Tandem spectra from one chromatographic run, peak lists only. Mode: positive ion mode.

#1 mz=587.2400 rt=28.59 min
570.225 (999)
569.583 (161)
211.144 (133)
341.984 (107)
339.966 (47)
212.185 (40)
341.108 (29)
568.659 (28)
213.212 (25)
531.419 (19)
298.349 (12)

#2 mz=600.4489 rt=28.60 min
313.244 (999)
544.350 (816)
314.233 (806)
582.349 (394)
583.419 (236)
543.305 (119)
269.221 (73)
270.219 (65)
263.259 (65)
488.240 (49)
499.408 (41)
540.449 (40)
288.202 (40)
570.489 (39)

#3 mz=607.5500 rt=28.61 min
607.547 (999)
589.456 (475)
266.195 (292)
265.200 (266)
267.191 (164)
268.193 (110)
551.348 (102)
183.989 (76)
532.530 (74)
322.257 (68)
247.183 (58)
248.191 (56)
321.229 (50)
533.506 (42)

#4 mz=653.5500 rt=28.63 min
341.306 (999)
369.274 (670)
597.391 (392)
367.333 (337)
635.505 (317)
342.316 (257)
267.220 (246)
185.114 (227)
295.234 (199)
313.243 (198)
171.083 (195)
201.120 (194)
213.143 (186)
199.123 (165)

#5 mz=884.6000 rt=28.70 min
866.629 (999)
624.590 (257)
184.010 (219)
867.667 (209)
282.964 (166)
856.658 (166)
848.685 (149)
508.453 (147)
865.771 (136)
625.515 (116)
824.499 (95)
628.599 (85)
849.560 (84)
605.705 (73)

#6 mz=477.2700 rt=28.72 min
421.220 (999)
459.323 (361)
420.245 (218)
460.323 (98)
341.318 (67)
462.366 (60)
441.431 (54)
210.973 (49)
279.138 (48)
365.178 (45)
364.194 (39)
221.049 (38)
407.346 (36)
419.322 (34)

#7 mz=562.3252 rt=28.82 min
506.298 (999)
516.340 (884)
328.143 (653)
544.360 (622)
252.126 (428)
316.293 (401)
311.144 (329)
206.118 (271)
255.050 (199)
503.351 (169)
224.103 (118)
545.439 (114)
208.106 (102)
270.277 (96)

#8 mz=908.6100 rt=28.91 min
648.440 (999)
255.214 (453)
890.598 (334)
891.646 (320)
650.622 (254)
570.358 (185)
227.213 (163)
283.001 (145)
879.648 (139)
872.972 (93)
723.050 (90)
628.710 (83)
873.701 (80)
649.387 (76)

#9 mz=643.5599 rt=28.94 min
643.557 (999)
359.250 (504)
626.401 (484)
520.352 (382)
341.240 (373)
625.405 (256)
285.137 (218)
587.353 (207)
502.350 (135)
267.177 (116)
191.067 (108)
519.382 (103)
303.195 (96)
569.540 (75)

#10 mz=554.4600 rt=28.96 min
536.485 (999)
498.397 (328)
298.267 (149)
299.269 (138)
537.423 (136)
300.289 (105)
413.261 (67)
535.659 (65)
270.249 (54)
332.275 (47)
534.551 (31)
442.301 (22)
344.263 (21)
195.141 (17)

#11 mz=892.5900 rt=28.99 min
763.380 (999)
707.332 (719)
819.444 (553)
745.522 (432)
651.233 (266)
557.232 (233)
801.492 (226)
689.432 (219)
874.575 (205)
501.261 (172)
857.576 (134)
875.508 (109)
632.720 (85)
539.270 (82)

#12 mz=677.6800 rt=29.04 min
339.298 (999)
340.285 (559)
338.282 (517)
183.986 (149)
621.366 (77)
660.393 (63)
322.315 (50)
659.422 (36)
617.429 (31)
185.045 (29)
321.326 (28)
323.323 (25)
622.389 (24)
603.334 (18)

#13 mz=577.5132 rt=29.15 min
577.507 (999)
265.191 (275)
239.182 (171)
321.238 (100)
521.326 (79)
559.458 (73)
247.202 (69)
503.464 (69)
237.146 (49)
341.320 (30)
149.059 (27)
135.045 (26)
267.205 (26)
165.083 (21)

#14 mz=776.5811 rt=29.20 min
758.540 (999)
591.501 (753)
577.488 (470)
183.977 (421)
759.294 (48)
592.176 (27)
742.629 (13)
184.957 (12)
496.348 (11)

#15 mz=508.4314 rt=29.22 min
490.391 (999)
254.236 (270)
354.343 (248)
491.370 (146)
270.249 (143)
489.672 (103)
452.280 (89)
434.295 (65)
288.285 (60)
472.292 (54)
298.185 (53)
255.292 (40)
421.258 (35)
336.337 (33)

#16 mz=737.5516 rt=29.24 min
184.005 (999)
719.538 (450)
737.541 (450)
263.313 (228)
184.999 (221)
720.461 (164)
497.371 (145)
496.333 (93)
596.510 (87)
483.343 (68)
681.410 (63)
639.539 (57)
552.511 (52)
482.346 (52)

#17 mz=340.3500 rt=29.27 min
322.311 (999)
304.307 (539)
323.327 (396)
305.306 (201)
255.244 (40)
269.241 (36)
283.266 (36)
241.218 (35)
321.355 (31)
227.181 (30)
213.173 (27)
303.281 (27)
199.156 (22)
97.106 (20)

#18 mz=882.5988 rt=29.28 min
622.454 (999)
864.413 (855)
544.418 (666)
795.581 (362)
683.609 (253)
623.600 (199)
183.991 (193)
572.403 (190)
865.127 (161)
697.495 (158)
282.976 (149)
784.729 (145)
627.501 (145)
846.636 (129)

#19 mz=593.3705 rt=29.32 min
537.318 (999)
575.440 (700)
547.417 (373)
298.208 (349)
584.867 (268)
519.160 (199)
576.256 (187)
536.384 (141)
459.188 (137)
574.578 (133)
585.499 (124)
299.309 (121)
557.465 (95)
523.287 (69)

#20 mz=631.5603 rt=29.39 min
631.568 (999)
341.263 (389)
347.256 (367)
291.207 (223)
342.274 (202)
613.418 (159)
267.201 (125)
557.518 (117)
273.197 (112)
343.264 (86)
575.428 (69)
346.244 (58)
177.086 (49)
345.230 (47)

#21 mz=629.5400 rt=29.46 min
341.272 (999)
342.274 (327)
345.250 (175)
343.269 (148)
271.199 (89)
289.208 (51)
267.205 (41)
611.513 (35)
555.513 (24)
270.215 (23)
573.455 (23)
327.305 (23)
203.106 (21)
173.058 (19)

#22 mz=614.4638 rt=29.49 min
597.408 (999)
596.294 (747)
327.214 (454)
481.200 (339)
328.305 (281)
558.350 (281)
275.132 (276)
269.186 (195)
579.337 (194)
513.411 (115)
270.204 (112)
578.375 (93)
557.398 (87)
358.204 (73)

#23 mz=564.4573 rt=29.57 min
564.459 (999)
270.216 (891)
546.439 (278)
508.380 (249)
265.102 (69)
270.866 (45)
423.355 (37)
316.281 (31)
321.153 (23)
332.258 (22)
221.047 (20)
288.238 (20)
547.403 (19)
254.250 (17)

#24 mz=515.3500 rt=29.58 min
458.330 (999)
459.256 (736)
457.373 (142)
459.922 (34)

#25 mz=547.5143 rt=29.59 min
210.127 (999)
530.493 (829)
227.152 (337)
529.533 (62)
512.460 (39)
209.133 (24)
505.298 (24)
513.434 (18)
491.289 (11)

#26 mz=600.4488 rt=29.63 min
313.248 (999)
314.305 (726)
582.424 (503)
513.380 (312)
583.399 (252)
544.374 (206)
270.268 (126)
591.428 (73)
319.273 (72)
565.213 (61)
203.199 (47)
344.321 (45)
488.069 (43)
269.265 (42)

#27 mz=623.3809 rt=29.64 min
511.258 (999)
455.195 (557)
567.320 (295)
184.072 (243)
399.133 (106)
623.381 (41)
185.076 (27)

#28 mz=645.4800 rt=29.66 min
627.514 (999)
132.058 (765)
183.987 (359)
628.510 (291)
589.438 (286)
341.401 (242)
133.015 (240)
586.416 (154)
636.840 (152)
609.498 (142)
503.173 (129)
342.258 (126)
287.152 (124)
626.661 (103)

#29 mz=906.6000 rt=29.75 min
888.605 (999)
646.524 (505)
889.704 (237)
591.451 (178)
870.743 (170)
847.427 (153)
821.578 (152)
651.432 (113)
860.687 (104)
852.780 (86)
648.432 (84)
871.663 (83)
624.533 (80)
746.493 (72)

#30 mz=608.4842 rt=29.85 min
298.281 (999)
590.486 (249)
299.287 (66)
337.165 (50)
552.400 (35)
591.462 (34)
281.117 (15)
237.101 (14)
265.168 (13)
266.200 (12)
370.999 (12)

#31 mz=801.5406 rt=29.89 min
219.101 (999)
784.516 (354)
783.641 (252)
184.009 (189)
728.340 (95)
782.564 (72)
203.073 (59)
621.427 (48)
580.402 (47)
620.434 (46)
581.403 (38)
616.565 (35)
765.620 (28)
560.276 (27)

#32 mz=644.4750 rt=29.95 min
626.496 (999)
627.512 (842)
132.060 (613)
359.267 (369)
341.281 (367)
609.490 (253)
588.437 (243)
355.319 (217)
585.478 (199)
360.299 (198)
285.275 (176)
598.478 (174)
342.336 (173)
356.380 (169)

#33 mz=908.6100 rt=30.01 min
648.507 (999)
890.620 (455)
650.630 (281)
647.611 (205)
282.974 (153)
626.530 (133)
649.400 (131)
891.657 (123)
879.711 (82)
570.437 (76)
286.989 (60)
628.547 (56)
872.422 (54)
880.616 (49)

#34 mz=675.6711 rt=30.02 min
184.072 (999)
185.076 (155)
163.111 (120)
201.127 (70)
186.076 (49)
107.048 (46)
240.735 (44)
433.681 (40)
215.898 (34)
546.839 (33)
397.859 (31)
248.939 (30)
165.884 (30)
163.904 (29)

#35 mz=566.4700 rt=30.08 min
566.473 (999)
548.464 (210)
298.308 (141)
295.188 (50)
356.240 (48)
271.281 (45)
270.277 (43)
338.230 (31)
316.319 (26)
509.399 (13)
440.333 (11)
272.283 (10)
510.404 (10)
439.326 (8)

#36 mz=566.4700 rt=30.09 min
548.479 (999)
298.291 (312)
549.491 (99)
510.397 (77)
316.302 (56)
295.152 (52)
271.240 (52)
270.255 (41)
356.235 (40)
312.270 (36)
272.256 (34)
509.565 (31)
440.354 (19)
338.153 (16)

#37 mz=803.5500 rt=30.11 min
604.544 (999)
785.599 (732)
219.104 (612)
220.111 (528)
786.507 (466)
183.975 (261)
618.555 (230)
603.548 (128)
221.080 (114)
339.238 (89)
649.528 (77)
730.501 (73)
729.547 (41)
524.410 (40)

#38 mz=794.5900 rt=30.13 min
184.009 (999)
776.579 (915)
609.649 (634)
653.577 (404)
408.259 (374)
523.468 (365)
436.298 (315)
607.608 (286)
777.527 (205)
390.253 (204)
608.590 (191)
418.259 (174)
387.318 (153)
549.486 (142)

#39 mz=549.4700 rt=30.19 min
493.270 (999)
270.245 (335)
271.254 (321)
437.224 (82)
219.151 (67)
493.928 (49)
220.146 (48)
531.482 (41)
306.177 (34)
305.171 (29)
532.498 (11)

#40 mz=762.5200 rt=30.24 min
577.537 (999)
744.614 (900)
184.022 (262)
578.158 (48)
563.552 (45)
184.988 (33)
621.542 (29)
745.620 (24)
605.595 (17)
399.242 (13)
186.051 (12)

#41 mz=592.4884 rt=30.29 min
298.272 (999)
574.504 (409)
321.180 (191)
575.468 (78)
299.283 (76)
265.160 (29)
536.421 (22)
322.148 (14)
316.393 (13)

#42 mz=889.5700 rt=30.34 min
283.017 (999)
184.072 (469)
284.020 (328)
285.021 (197)
607.550 (165)
255.231 (92)
385.270 (80)
505.227 (77)
407.253 (67)
185.076 (56)
487.217 (54)
207.996 (51)
629.527 (41)
248.207 (39)

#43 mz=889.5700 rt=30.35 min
629.561 (999)
871.660 (486)
505.217 (440)
282.945 (248)
628.629 (229)
607.613 (178)
627.599 (110)
872.544 (90)
283.981 (83)
860.597 (62)
853.949 (54)
606.691 (49)
833.367 (47)
605.352 (46)

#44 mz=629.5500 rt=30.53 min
341.269 (999)
342.273 (469)
629.549 (298)
345.239 (205)
343.276 (198)
271.182 (86)
289.211 (56)
611.443 (52)
267.197 (40)
573.427 (34)
203.133 (29)
555.579 (27)
270.182 (27)
327.232 (25)

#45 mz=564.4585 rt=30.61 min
270.244 (999)
508.397 (454)
546.442 (207)
528.334 (131)
265.108 (92)
254.227 (63)
321.147 (40)
271.243 (29)
547.359 (27)
221.084 (23)
458.279 (19)
509.334 (18)
507.427 (15)
423.401 (13)

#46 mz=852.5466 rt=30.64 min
653.566 (999)
184.012 (702)
834.601 (234)
667.568 (75)
652.589 (58)
833.583 (38)
568.332 (26)
651.539 (22)
578.512 (21)
751.610 (20)
816.624 (19)
579.588 (19)
818.680 (18)
852.543 (17)

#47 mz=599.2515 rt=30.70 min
582.232 (999)
313.250 (918)
225.161 (368)
581.570 (221)
339.954 (185)
543.315 (132)
269.207 (83)
580.648 (71)
203.126 (36)
542.391 (26)
343.209 (22)
311.255 (21)
525.367 (19)
207.175 (17)

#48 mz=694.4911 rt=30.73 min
607.367 (999)
638.395 (238)
676.491 (238)
183.996 (212)
677.530 (76)
337.347 (68)
514.465 (43)
637.511 (42)
553.483 (31)
582.301 (31)
666.391 (31)
319.291 (25)
311.190 (24)
185.082 (23)

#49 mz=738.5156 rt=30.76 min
720.529 (999)
375.221 (949)
597.458 (732)
184.007 (624)
364.259 (277)
378.203 (191)
218.051 (152)
721.460 (117)
184.954 (114)
475.255 (107)
603.626 (97)
682.508 (97)
640.585 (92)
265.311 (80)

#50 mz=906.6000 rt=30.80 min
888.672 (999)
646.589 (830)
889.731 (349)
821.714 (333)
819.709 (219)
877.706 (193)
871.680 (191)
870.562 (153)
607.459 (152)
649.538 (151)
283.075 (146)
605.528 (142)
847.692 (138)
645.681 (137)

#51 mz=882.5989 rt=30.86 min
622.576 (999)
864.568 (619)
795.590 (415)
283.025 (350)
623.547 (240)
683.562 (191)
823.562 (132)
621.687 (123)
865.629 (122)
600.596 (89)
627.647 (73)
286.988 (73)
741.478 (69)
847.648 (68)

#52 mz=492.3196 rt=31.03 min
475.276 (999)
436.311 (333)
474.386 (324)
286.231 (88)
288.277 (81)
435.359 (73)
270.238 (72)
473.353 (50)
316.338 (44)
236.197 (43)
419.203 (35)
380.241 (27)
483.836 (26)
483.056 (26)

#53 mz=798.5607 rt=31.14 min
780.578 (999)
613.575 (252)
184.020 (134)
599.540 (133)
459.251 (102)
460.256 (88)
781.666 (59)
496.342 (58)
627.634 (32)
739.544 (29)
697.605 (27)
591.642 (20)
711.581 (20)
605.690 (18)

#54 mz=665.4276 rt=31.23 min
647.414 (999)
609.342 (471)
591.373 (107)
648.158 (43)
553.314 (38)
443.267 (34)
499.322 (24)
610.033 (20)

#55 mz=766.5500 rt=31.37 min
184.009 (999)
625.522 (558)
185.016 (251)
748.529 (247)
406.255 (213)
749.532 (118)
403.333 (115)
186.007 (104)
364.216 (78)
707.485 (50)
668.564 (48)
377.237 (47)
706.498 (43)
388.341 (39)

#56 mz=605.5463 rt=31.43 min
605.555 (999)
265.196 (334)
267.212 (127)
321.242 (76)
247.176 (67)
531.486 (65)
341.259 (58)
249.191 (27)
549.461 (27)
135.024 (21)
151.123 (18)
266.195 (18)
587.453 (17)
163.082 (16)

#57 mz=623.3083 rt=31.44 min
567.300 (999)
606.180 (464)
267.193 (254)
321.972 (118)
511.288 (101)
567.919 (52)
249.196 (15)
184.005 (14)
356.983 (14)
604.473 (12)
371.038 (11)
606.890 (10)

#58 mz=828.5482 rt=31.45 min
629.573 (999)
183.982 (798)
643.552 (173)
810.592 (147)
628.562 (88)
627.556 (49)
809.652 (29)
727.563 (21)
184.823 (21)
726.524 (18)
730.594 (16)
221.982 (15)
524.322 (14)
544.406 (14)

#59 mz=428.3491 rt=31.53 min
355.009 (999)
299.136 (584)
411.304 (231)
410.453 (220)
288.244 (218)
428.354 (135)
243.041 (118)
341.059 (110)
318.868 (90)
316.335 (66)
311.339 (56)
270.279 (43)
372.275 (39)
309.228 (35)

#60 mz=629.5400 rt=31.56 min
341.260 (999)
342.258 (429)
629.541 (317)
345.230 (266)
343.257 (243)
271.174 (96)
289.253 (65)
611.353 (58)
267.179 (48)
573.445 (39)
555.496 (39)
270.191 (35)
163.142 (32)
175.081 (26)

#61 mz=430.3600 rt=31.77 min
357.216 (999)
356.413 (797)
311.274 (724)
301.122 (645)
300.181 (594)
320.881 (538)
413.220 (518)
412.347 (396)
341.980 (290)
318.876 (254)
299.234 (193)
374.269 (129)
245.128 (120)
341.033 (117)

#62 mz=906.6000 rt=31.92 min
888.730 (999)
646.534 (512)
821.639 (332)
184.115 (159)
645.707 (158)
605.691 (153)
707.580 (122)
850.676 (104)
870.650 (102)
788.744 (101)
890.050 (99)
650.806 (95)
627.508 (94)
881.511 (92)

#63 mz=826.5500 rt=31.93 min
184.072 (999)
341.302 (194)
222.012 (167)
627.530 (146)
605.545 (51)
102.054 (47)
185.076 (34)
120.965 (34)
124.036 (32)
203.178 (28)
119.085 (27)
95.085 (26)
109.100 (20)
124.999 (19)

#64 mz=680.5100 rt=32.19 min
184.007 (999)
185.006 (299)
186.015 (117)
624.402 (54)
500.447 (20)
662.477 (20)
262.184 (12)

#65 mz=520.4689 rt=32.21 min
288.273 (999)
270.256 (128)
502.464 (106)
233.160 (83)
264.248 (66)
464.343 (48)
503.390 (31)
265.254 (27)
271.219 (20)
289.313 (15)
465.345 (14)

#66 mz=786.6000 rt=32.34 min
184.053 (999)
768.610 (297)
645.536 (290)
601.565 (243)
522.443 (45)
727.522 (43)
529.403 (30)
769.583 (29)
632.576 (27)
504.317 (27)
701.678 (23)
185.112 (22)
743.555 (16)
603.466 (16)

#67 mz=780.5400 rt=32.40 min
184.011 (999)
547.379 (384)
548.382 (240)
185.023 (235)
186.011 (77)
762.591 (76)
529.327 (76)
639.516 (63)
530.423 (58)
593.314 (38)
721.587 (27)
622.425 (21)
763.525 (17)
720.615 (13)

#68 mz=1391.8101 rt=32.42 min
714.549 (999)
1333.072 (554)
713.511 (420)
690.683 (400)
678.565 (316)
863.784 (307)
899.632 (280)
694.477 (224)
1391.813 (207)
1374.180 (194)
716.703 (175)
897.244 (165)
680.750 (162)
662.160 (134)

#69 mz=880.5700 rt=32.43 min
184.001 (999)
862.551 (343)
185.015 (269)
793.576 (123)
681.578 (101)
185.986 (100)
863.585 (69)
621.578 (59)
697.517 (36)
551.488 (34)
570.360 (34)
806.699 (31)
617.596 (30)
695.618 (29)

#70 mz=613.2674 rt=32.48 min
596.149 (999)
239.167 (413)
339.955 (158)
327.321 (34)
557.319 (29)
594.316 (16)
556.405 (13)

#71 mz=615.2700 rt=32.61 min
598.232 (999)
239.180 (263)
597.573 (184)
341.985 (124)
241.164 (86)
240.176 (76)
341.179 (49)
339.978 (29)
559.445 (20)
596.400 (18)
327.259 (16)
558.459 (11)
328.289 (11)

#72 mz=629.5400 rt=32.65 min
341.260 (999)
342.260 (487)
629.536 (335)
343.249 (262)
345.258 (251)
271.172 (93)
289.189 (78)
573.402 (58)
611.435 (58)
327.182 (49)
267.160 (46)
555.482 (39)
203.112 (37)
270.197 (28)

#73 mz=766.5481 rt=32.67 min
183.997 (999)
625.511 (486)
748.480 (217)
403.247 (133)
749.497 (132)
706.478 (78)
377.225 (55)
668.488 (49)
581.527 (45)
364.255 (44)
406.294 (43)
679.546 (42)
375.261 (37)
707.434 (36)

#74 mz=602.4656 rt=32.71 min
570.501 (999)
584.364 (225)
546.404 (132)
593.677 (107)
585.407 (97)
265.309 (96)
314.325 (84)
313.337 (65)
319.296 (53)
567.414 (51)
528.503 (46)
342.335 (44)
476.359 (41)
529.502 (40)

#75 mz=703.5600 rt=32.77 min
183.994 (999)
184.978 (285)
685.569 (172)
185.994 (113)

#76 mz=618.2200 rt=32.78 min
341.264 (999)
600.579 (681)
599.466 (490)
601.335 (430)
562.374 (408)
279.170 (170)
280.202 (168)
342.245 (163)
558.426 (159)
339.371 (146)
561.316 (144)
582.639 (137)
277.195 (116)
333.367 (102)

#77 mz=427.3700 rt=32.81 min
315.205 (999)
185.084 (482)
269.158 (425)
297.123 (284)
203.052 (149)
287.167 (67)
128.990 (57)
409.326 (30)
371.210 (26)
111.015 (16)

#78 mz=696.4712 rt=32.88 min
516.479 (999)
679.455 (464)
534.480 (402)
640.382 (352)
518.470 (112)
678.594 (60)
504.470 (53)
262.196 (49)
584.297 (42)
639.384 (31)
183.987 (22)
272.219 (20)
476.344 (19)
535.180 (16)

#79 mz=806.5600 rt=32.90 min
184.000 (999)
607.566 (459)
184.981 (188)
788.553 (183)
606.568 (91)
621.594 (82)
605.534 (71)
185.978 (52)
665.551 (23)
747.450 (22)
652.617 (21)
650.441 (19)
719.504 (19)
789.669 (17)

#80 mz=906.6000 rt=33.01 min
906.601 (999)
888.691 (735)
646.479 (585)
657.482 (275)
847.504 (274)
850.620 (208)
706.226 (201)
721.641 (155)
889.664 (146)
832.898 (145)
860.529 (145)
784.009 (142)
869.858 (131)
821.498 (129)

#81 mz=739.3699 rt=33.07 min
722.355 (999)
680.451 (142)
184.019 (128)
721.552 (94)
365.296 (50)
722.992 (39)
603.634 (23)
185.000 (18)
303.233 (17)
347.311 (15)
598.504 (14)
265.186 (14)
475.292 (13)

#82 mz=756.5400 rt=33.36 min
183.997 (999)
184.995 (293)
186.002 (109)
255.146 (56)
615.537 (40)
697.487 (33)
738.536 (24)

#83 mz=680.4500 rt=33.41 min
662.444 (999)
624.417 (193)
184.033 (102)
606.407 (70)
663.172 (56)
608.424 (48)
185.034 (31)
623.468 (24)
568.341 (13)
186.043 (12)

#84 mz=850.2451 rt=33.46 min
651.511 (999)
832.608 (309)
815.071 (210)
355.037 (138)
577.527 (99)
748.557 (81)
576.893 (68)
445.057 (55)
551.531 (54)
371.140 (51)
831.668 (45)
791.474 (44)
665.633 (39)
183.994 (38)

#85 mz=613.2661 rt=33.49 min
596.163 (999)
239.174 (427)
339.978 (151)
557.327 (36)
327.265 (17)
594.605 (12)
221.239 (12)

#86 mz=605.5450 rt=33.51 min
605.554 (999)
549.315 (571)
265.196 (318)
267.203 (132)
550.293 (98)
321.232 (73)
531.512 (62)
247.176 (61)
341.338 (36)
249.204 (26)
135.033 (22)
151.075 (20)
137.057 (19)
493.223 (18)

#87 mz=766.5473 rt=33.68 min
184.003 (999)
625.530 (615)
679.433 (582)
748.554 (214)
403.243 (180)
749.503 (159)
364.220 (77)
375.232 (73)
706.473 (68)
184.961 (42)
668.521 (42)
707.457 (36)
581.554 (34)
377.235 (33)

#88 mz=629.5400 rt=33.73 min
341.291 (999)
342.270 (433)
629.541 (330)
343.288 (283)
345.241 (244)
271.184 (93)
611.426 (61)
289.210 (59)
573.562 (49)
267.228 (45)
612.448 (35)
555.530 (32)
327.156 (31)
203.241 (31)

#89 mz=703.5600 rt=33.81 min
184.041 (999)
685.645 (225)
185.006 (212)
186.002 (104)
647.501 (22)
597.518 (13)
626.519 (10)

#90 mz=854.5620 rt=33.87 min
184.000 (999)
655.595 (419)
836.624 (109)
794.478 (105)
795.586 (59)
669.609 (32)
568.434 (27)
837.548 (25)
670.520 (22)
835.601 (20)
671.556 (18)
550.426 (17)
654.682 (16)
544.481 (14)

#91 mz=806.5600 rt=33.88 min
184.029 (999)
607.587 (494)
606.611 (108)
788.719 (94)
184.978 (88)
665.556 (85)
621.604 (71)
605.603 (67)
747.493 (52)
806.555 (41)
788.095 (31)
789.593 (29)
652.577 (29)
719.508 (24)

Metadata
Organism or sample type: Homo sapiens
Instrument: LTQ Orbitrap Velos
Preparation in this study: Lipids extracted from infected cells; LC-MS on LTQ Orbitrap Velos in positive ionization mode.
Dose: MOI 5
Material: cells
Strain: 2B4
Time: 0 h post-infection
Method: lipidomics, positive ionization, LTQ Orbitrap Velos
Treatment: mock infection
Dataset: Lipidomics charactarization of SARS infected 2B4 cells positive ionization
